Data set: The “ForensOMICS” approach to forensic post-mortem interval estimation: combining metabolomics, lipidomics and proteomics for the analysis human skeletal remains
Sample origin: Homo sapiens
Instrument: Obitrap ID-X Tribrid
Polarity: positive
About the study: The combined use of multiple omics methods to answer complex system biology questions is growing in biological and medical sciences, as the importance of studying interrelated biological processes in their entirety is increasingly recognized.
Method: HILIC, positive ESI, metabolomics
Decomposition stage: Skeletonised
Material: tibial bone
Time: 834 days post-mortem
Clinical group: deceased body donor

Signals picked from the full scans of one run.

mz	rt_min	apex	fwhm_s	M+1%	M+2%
252.0351	5.62	1.3e5	5	-	-
131.1174	5.63	6.2e4	5	-	-
214.1179	5.66	1.4e5	8	-	-
483.8773	5.68	8.0e4	13	-	-
196.1439	5.68	7.4e4	8	-	-
320.2072	5.68	5.0e4	7	-	-
238.0791	5.69	1.2e5	9	-	-
227.1496	5.69	6.3e4	6	-	-
125.0705	5.69	4.9e4	8	-	-
128.0814	5.71	7.7e4	8	-	-
368.1926	5.72	2.8e5	7	21	-
904.6903	5.72	2.4e5	32	-	-
173.4611	5.72	2.2e5	3	-	-
390.1746	5.72	1.6e5	7	19	-
776.4846	5.72	7.2e4	4	-	-
583.7429	5.72	6.7e4	4	-	-
539.2811	5.72	6.0e4	5	-	-
866.5959	5.72	5.3e4	17	-	-
909.6200	5.72	5.3e4	11	-	-
525.0417	5.72	5.0e4	4	-	-
396.1873	5.72	4.8e4	9	-	-
341.1813	5.72	4.6e4	8	-	-
178.0581	5.72	4.4e4	4	-	-
275.0743	5.74	8.7e4	6	-	-
261.1301	5.74	5.0e4	14	-	-
273.1913	5.74	4.6e4	6	-	-
137.0454	5.75	2.3e5	7	-	-
426.2457	5.76	5.7e4	8	-	-
157.1079	5.78	1.6e5	7	-	-
651.1196	5.78	6.9e4	7	-	-
146.1170	5.79	1.2e5	6	-	-
158.1171	5.79	8.1e4	6	-	-
228.1700	5.79	8.0e4	5	-	-
190.1180	5.79	7.9e4	6	-	-
141.1130	5.81	4.2e4	8	-	-
721.5050	5.82	1.4e5	18	58	-
843.5810	5.82	1.1e5	11	-	-
382.2083	5.82	6.5e4	12	-	-
627.4345	5.82	5.9e4	27	-	-
666.1292	5.82	4.9e4	9	-	-
356.1921	5.82	4.5e4	9	-	-
277.1651	5.82	4.3e4	6	-	-
924.6389	5.82	4.2e4	28	-	-
202.1795	5.83	2.5e5	5	13	-
598.0844	5.83	6.9e4	6	-	-
612.4247	5.83	5.3e4	10	-	-
690.9948	5.83	4.7e4	18	-	-
131.0810	5.83	4.3e4	9	-	-
777.5420	5.85	3.0e5	14	-	-
712.5063	5.85	2.2e5	4	-	-
578.0769	5.85	1.8e5	15	-	-
879.6097	5.85	1.5e5	10	-	-
493.9835	5.85	1.4e5	5	57	-
756.5322	5.85	1.4e5	7	-	-
749.0363	5.85	1.3e5	11	-	-
660.9842	5.85	1.2e5	10	-	-
901.6221	5.85	1.2e5	3	-	-
568.3987	5.85	1.1e5	3	-	-
771.0491	5.85	1.0e5	15	-	-
539.3824	5.85	1.0e5	11	-	-
394.3519	5.85	8.7e4	50	-	-
607.7621	5.85	8.5e4	10	-	-
593.0866	5.85	8.4e4	15	-	-
793.0623	5.85	8.2e4	9	-	-
506.3916	5.85	8.0e4	4	-	-
602.9424	5.85	7.5e4	3	-	-
514.3894	5.85	7.5e4	3	-	-
554.3920	5.85	7.4e4	12	-	-
569.0678	5.85	6.3e4	15	-	-
815.0754	5.85	5.6e4	10	-	-
716.4353	5.85	4.5e4	7	-	-
270.1915	5.85	4.4e4	3	-	-
642.1097	5.85	4.4e4	4	-	-
116.0814	5.86	1.6e5	5	-	-
705.0102	5.86	1.3e5	2	-	-
553.7236	5.86	1.1e5	10	-	-
583.0741	5.86	9.6e4	5	100	-
266.1103	5.86	5.9e4	7	-	-
163.1224	5.86	5.2e4	8	-	-
881.1144	5.86	4.4e4	5	-	-
484.3791	5.86	4.4e4	12	-	-
358.2077	5.89	1.0e5	6	-	-
598.4184	5.89	7.3e4	10	-	-
627.7693	5.89	5.1e4	5	-	-
844.5845	5.89	5.1e4	39	-	-
910.1218	5.89	4.7e4	11	-	-
228.1448	5.89	4.6e4	5	-	-
641.7753	5.89	4.4e4	10	-	-
371.2035	5.92	5.3e4	7	-	-
198.1230	5.92	4.4e4	5	-	-
173.4616	5.94	5.5e4	2	-	-
187.1183	5.94	4.2e4	5	-	-
120.0552	5.95	6.2e4	6	-	-
369.1765	5.96	1.1e5	13	-	-
408.1848	5.96	1.0e5	13	-	-
285.1548	5.96	5.2e4	16	-	-
626.3962	5.96	4.6e4	11	-	-
226.1179	5.96	4.2e4	6	-	-
386.2030	5.98	9.1e4	12	-	-
142.0970	5.98	8.0e4	10	-	-
194.1282	5.99	1.8e5	5	-	-
201.1340	5.99	5.5e4	5	-	-
439.2290	6.00	6.3e4	8	-	-
176.1024	6.01	1.8e5	5	-	-
173.4620	6.01	5.7e4	5	-	-
292.1259	6.01	5.7e4	9	-	-
112.0865	6.02	2.5e5	3	-	-
231.1444	6.02	1.3e5	6	-	-
461.2111	6.02	4.2e4	5	-	-
272.1232	6.03	8.1e4	10	-	-
270.1440	6.04	8.5e4	11	-	-
553.3533	6.04	5.0e4	6	-	-
286.1865	6.06	5.9e4	7	-	-
173.4592	6.11	1.8e5	5	-	-
231.1696	6.12	5.5e4	6	-	-
524.2815	6.12	4.8e4	14	-	-
426.2342	6.13	9.2e4	6	-	-
152.0894	6.13	7.6e4	5	-	-
305.1562	6.13	6.8e4	9	-	-
393.2090	6.13	6.7e4	9	-	-
908.0616	6.13	4.1e4	3	-	-
278.1103	6.14	2.1e5	10	-	-
252.0947	6.14	1.6e5	6	-	-
406.1692	6.14	8.7e4	7	-	-
230.1128	6.14	5.2e4	6	-	-
415.2909	6.14	4.6e4	3	-	-
211.1071	6.15	4.2e4	10	-	-
239.1019	6.15	1.9e5	11	22	-
131.0940	6.15	1.7e5	7	-	-
607.0934	6.15	1.7e5	3	-	-
641.0715	6.15	1.0e5	3	-	-
651.4535	6.15	9.6e4	4	-	-
800.5584	6.15	9.2e4	5	-	-
228.1700	6.15	9.1e4	6	-	-
201.0976	6.15	7.8e4	3	-	-
185.1391	6.15	7.5e4	6	-	-
583.7429	6.15	6.1e4	7	-	-
864.5335	6.15	5.8e4	6	-	-
430.2637	6.15	5.8e4	4	-	-
665.7958	6.15	5.6e4	9	-	-
554.3922	6.15	5.6e4	3	-	-
103.9552	6.15	5.6e4	3	-	-
669.7533	6.15	5.2e4	8	-	-
301.1496	6.15	4.9e4	9	-	-
745.5844	6.15	4.5e4	3	-	-
384.1875	6.17	2.0e5	7	19	-
666.4673	6.17	5.5e4	11	-	-
757.0342	6.18	4.9e4	7	-	-
196.0686	6.21	8.9e4	6	-	-
379.2485	6.21	5.5e4	15	-	-
279.2309	6.21	4.8e4	5	-	-
553.3536	6.21	4.4e4	8	-	-
149.1280	6.22	1.5e5	7	-	-
176.1024	6.25	1.2e5	5	-	-
271.1393	6.25	1.2e5	7	-	-
254.1128	6.25	1.2e5	7	-	-
293.1212	6.25	1.1e5	7	-	-
194.1282	6.25	8.8e4	6	-	-
197.1391	6.25	5.4e4	4	-	-
187.1547	6.27	1.2e5	6	-	-
173.4617	6.27	6.8e4	2	-	-
583.7429	6.27	4.3e4	5	-	-
258.1441	6.28	1.5e5	5	-	-
519.3755	6.28	4.5e4	6	-	-
272.2072	6.29	5.5e4	7	-	-
155.0535	6.30	8.6e4	6	-	-
213.1339	6.30	4.4e4	6	-	-
173.4587	6.32	1.3e5	6	-	-
778.0433	6.34	2.8e5	4	10	-
283.1742	6.34	2.3e5	67	-	-
550.4173	6.34	2.2e5	3	-	-
555.3517	6.34	2.1e5	4	70	-
304.2989	6.34	2.1e5	4	-	-
666.4206	6.34	2.0e5	2	-	-
728.5861	6.34	2.0e5	3	-	-
165.1017	6.34	1.9e5	6	-	-
513.8872	6.34	1.9e5	3	-	-
727.0225	6.34	1.9e5	2	-	-
597.0450	6.34	1.8e5	2	-	-
327.2003	6.34	1.8e5	6	-	-
538.3436	6.34	1.7e5	3	-	-
528.4046	6.34	1.7e5	4	-	-
864.0361	6.34	1.6e5	3	-	-
467.3000	6.34	1.6e5	4	61	-
523.6684	6.34	1.5e5	3	-	-
788.6073	6.34	1.5e5	2	-	-
901.6225	6.34	1.5e5	3	61	-
445.2872	6.34	1.4e5	6	-	-
479.3084	6.34	1.4e5	17	79	-
568.3980	6.34	1.4e5	2	-	-
644.4074	6.34	1.4e5	4	-	-
886.0487	6.34	1.4e5	2	-	-
534.0509	6.34	1.4e5	3	-	-
721.5047	6.34	1.4e5	4	55	-
583.0736	6.34	1.4e5	3	-	-
636.4440	6.34	1.4e5	2	-	-
744.5806	6.34	1.3e5	3	-	-
626.3954	6.34	1.2e5	3	-	-
401.2616	6.34	1.2e5	3	-	-
371.2271	6.34	1.2e5	3	-	-
243.1444	6.34	1.2e5	5	-	-
621.7683	6.34	1.1e5	3	-	-
844.0822	6.34	1.1e5	4	-	-
946.1494	6.34	1.1e5	2	-	-
305.1561	6.34	1.1e5	2	-	-
817.6414	6.34	1.0e5	3	-	-
393.2091	6.34	1.0e5	3	-	-
372.2586	6.34	1.0e5	4	-	-
284.2058	6.34	9.3e4	3	-	-
524.4504	6.34	8.9e4	4	-	-
887.6065	6.34	8.8e4	2	-	-
117.1018	6.34	8.6e4	6	-	-
437.2347	6.34	8.5e4	3	-	-
115.0861	6.34	8.4e4	7	-	-
345.2305	6.34	8.2e4	4	-	-
600.3808	6.34	8.2e4	3	-	-
327.3806	6.34	8.2e4	2	-	-
880.6125	6.34	7.4e4	4	-	-
815.0755	6.34	7.2e4	4	-	-
646.9683	6.34	6.9e4	5	-	-
196.1438	6.34	6.9e4	5	-	-
716.4351	6.34	6.9e4	6	-	-
909.6200	6.34	6.8e4	2	-	-
651.4818	6.34	6.8e4	3	-	-
225.0862	6.34	6.4e4	5	-	-
804.4874	6.34	6.1e4	4	-	-
420.4041	6.34	5.9e4	5	-	-
705.5118	6.34	5.8e4	4	-	-
430.2638	6.34	5.6e4	3	-	-
597.5107	6.34	5.6e4	4	-	-
568.0280	6.34	5.5e4	4	-	-
377.3257	6.34	5.5e4	10	-	-
525.2864	6.34	5.5e4	3	-	-
754.9733	6.34	5.5e4	4	-	-
801.0590	6.34	5.5e4	6	-	-
354.2841	6.34	5.4e4	3	-	-
641.5372	6.34	5.1e4	9	-	-
967.6621	6.34	5.1e4	5	-	-
385.3786	6.34	4.8e4	9	-	-
837.0879	6.34	4.7e4	20	-	-
580.9288	6.34	4.6e4	4	-	-
259.1756	6.34	4.6e4	6	-	-
261.1300	6.34	4.6e4	12	-	-
584.4718	6.34	4.5e4	2	-	-
805.5710	6.34	4.4e4	3	-	-
741.4637	6.34	4.3e4	3	-	-
597.7498	6.35	6.4e4	3	-	-
125.0704	6.36	7.6e4	6	-	-
242.1127	6.36	5.3e4	9	-	-
669.7536	6.37	5.2e4	7	-	-
569.3039	6.37	4.4e4	5	-	-
549.2653	6.40	1.2e5	6	-	-
412.2184	6.40	1.1e5	8	-	-
129.1017	6.40	1.0e5	6	-	-
210.1230	6.40	4.5e4	5	-	-
173.4583	6.41	2.0e5	5	-	-
134.1170	6.41	6.9e4	6	-	-
454.2764	6.41	4.7e4	6	-	-
210.0842	6.41	4.2e4	5	-	-
173.4608	6.44	2.8e5	3	-	-
478.9739	6.44	2.5e5	6	-	-
611.0517	6.44	2.2e5	12	-	-
799.5550	6.44	2.2e5	3	46	-
625.7270	6.44	1.7e5	12	-	-
754.4725	6.44	1.6e5	3	-	-
992.7432	6.44	1.4e5	3	78	-
508.9931	6.44	1.4e5	8	-	-
907.5605	6.44	1.2e5	2	63	-
771.0492	6.44	1.2e5	2	-	-
949.7206	6.44	1.1e5	3	-	-
964.7114	6.44	1.0e5	3	-	-
568.7335	6.44	9.7e4	6	-	-
594.9451	6.44	9.0e4	3	-	-
171.1235	6.44	8.9e4	4	-	-
593.0870	6.44	8.7e4	4	-	-
570.4558	6.44	8.7e4	3	-	-
793.0622	6.44	8.7e4	3	-	-
888.1089	6.44	8.2e4	5	-	-
226.1655	6.44	7.3e4	11	-	-
754.9731	6.44	7.2e4	3	-	-
332.3303	6.44	6.8e4	6	-	-
445.7890	6.44	6.5e4	3	-	-
481.2606	6.44	6.3e4	5	-	-
519.0412	6.44	5.7e4	4	70	-
525.0417	6.44	5.3e4	8	-	-
556.3551	6.44	4.7e4	12	-	-
581.7008	6.45	2.9e5	11	88	-
857.5964	6.45	2.8e5	5	-	-
690.4929	6.45	2.5e5	3	-	-
772.6122	6.45	2.0e5	2	47	-
640.7366	6.45	1.9e5	2	-	-
864.0365	6.45	1.9e5	2	-	-
592.7525	6.45	1.8e5	8	-	-
477.3088	6.45	1.7e5	5	-	-
372.2589	6.45	1.6e5	2	-	-
844.0828	6.45	1.6e5	2	-	-
489.3132	6.45	1.5e5	8	-	-
822.0698	6.45	1.4e5	2	51	-
712.3284	6.45	1.4e5	3	41	-
842.5235	6.45	1.3e5	2	-	-
784.4883	6.45	1.3e5	2	-	-
640.5340	6.45	1.3e5	6	-	-
305.1561	6.45	1.2e5	2	-	-
553.7239	6.45	1.2e5	3	-	-
749.0363	6.45	1.2e5	3	-	-
552.4821	6.45	1.2e5	3	-	-
820.5116	6.45	1.1e5	2	-	-
393.2095	6.45	1.1e5	2	-	-
861.6685	6.45	1.1e5	2	-	-
697.4388	6.45	1.1e5	5	-	-
460.3109	6.45	1.1e5	2	-	-
511.8277	6.45	1.0e5	11	-	-
923.6353	6.45	1.0e5	3	-	-
469.3600	6.45	1.0e5	2	-	-
311.1340	6.45	1.0e5	7	-	-
886.5505	6.45	1.0e5	4	-	-
609.3857	6.45	1.0e5	5	-	-
880.6129	6.45	9.9e4	2	-	-
533.8407	6.45	9.9e4	3	-	-
354.1766	6.45	9.3e4	5	-	-
199.1184	6.45	9.2e4	3	-	-
452.3939	6.45	9.0e4	2	-	-
685.5635	6.45	8.5e4	3	-	-
540.4456	6.45	8.2e4	2	-	-
656.5288	6.45	8.1e4	4	-	-
325.2227	6.45	8.1e4	3	-	-
670.0879	6.45	8.0e4	8	-	-
582.7038	6.45	8.0e4	10	-	-
349.1827	6.45	7.9e4	3	-	-
556.4399	6.45	7.8e4	2	-	-
666.9213	6.45	7.6e4	5	-	-
512.4144	6.45	7.4e4	6	-	-
668.9813	6.45	7.3e4	3	-	-
327.3806	6.45	7.1e4	4	-	-
466.4091	6.45	7.1e4	5	-	-
921.6889	6.45	6.9e4	5	-	-
436.3989	6.45	6.5e4	8	-	-
214.1179	6.45	6.4e4	5	-	-
525.2864	6.45	6.2e4	3	-	-
607.4559	6.45	6.2e4	9	75	-
945.6488	6.45	6.1e4	5	-	-
345.1915	6.45	6.1e4	3	-	-
710.9483	6.45	6.0e4	5	-	-
804.4867	6.45	6.0e4	4	-	-
474.2900	6.45	5.8e4	6	-	-
612.4242	6.45	5.8e4	3	155	-
709.5130	6.45	5.7e4	7	-	-
789.6096	6.45	5.3e4	5	-	-
910.1206	6.45	5.3e4	3	-	-
906.6966	6.45	5.3e4	5	-	-
695.5095	6.45	4.9e4	5	-	-
135.0660	6.45	4.9e4	3	-	-
240.1514	6.45	4.9e4	12	-	-
627.0994	6.47	4.9e4	6	-	-
260.1344	6.48	8.7e4	5	-	-
328.1606	6.49	1.5e5	7	-	-
533.3391	6.49	1.5e5	6	-	-
577.8666	6.49	1.5e5	3	-	-
350.1429	6.49	8.4e4	6	-	-
651.1197	6.49	7.7e4	3	-	-
611.7203	6.49	7.4e4	6	-	-
254.1602	6.49	7.0e4	7	-	-
471.2552	6.49	4.2e4	6	-	-
655.0780	6.50	1.1e5	3	-	-
187.1183	6.50	6.6e4	6	-	-
420.1872	6.50	6.6e4	6	-	-
887.6070	6.50	5.7e4	5	-	-
509.3273	6.50	5.0e4	6	-	-
494.2315	6.50	4.5e4	5	-	-
143.0810	6.52	6.9e4	6	-	-
726.5219	6.54	3.0e5	3	-	-
819.5087	6.54	3.0e5	2	62	-
616.4567	6.54	2.9e5	3	-	-
596.3764	6.54	2.9e5	3	97	-
453.7842	6.54	2.8e5	6	-	-
567.3600	6.54	2.6e5	9	58	-
552.6848	6.54	2.6e5	14	-	-
611.3864	6.54	2.5e5	3	-	-
841.5214	6.54	2.5e5	3	96	-
652.4096	6.54	2.5e5	2	31	-
696.4354	6.54	2.2e5	2	-	-
523.6685	6.54	1.8e5	5	-	-
816.6382	6.54	1.8e5	3	-	-
169.1078	6.54	1.7e5	5	-	-
666.4208	6.54	1.7e5	2	-	-
879.6091	6.54	1.6e5	2	-	-
582.3697	6.54	1.5e5	3	-	-
578.4126	6.54	1.5e5	2	-	-
328.2321	6.54	1.5e5	3	-	-
863.5342	6.54	1.5e5	5	55	-
416.2849	6.54	1.4e5	2	-	-
526.4299	6.54	1.3e5	3	-	-
821.5680	6.54	1.3e5	2	-	-
472.7964	6.54	1.3e5	6	-	-
494.3180	6.54	1.3e5	10	-	-
622.3942	6.54	1.2e5	2	-	-
470.8107	6.54	1.2e5	6	-	-
858.5992	6.54	1.2e5	2	-	-
440.2130	6.54	1.2e5	5	-	-
389.2570	6.54	1.2e5	3	-	-
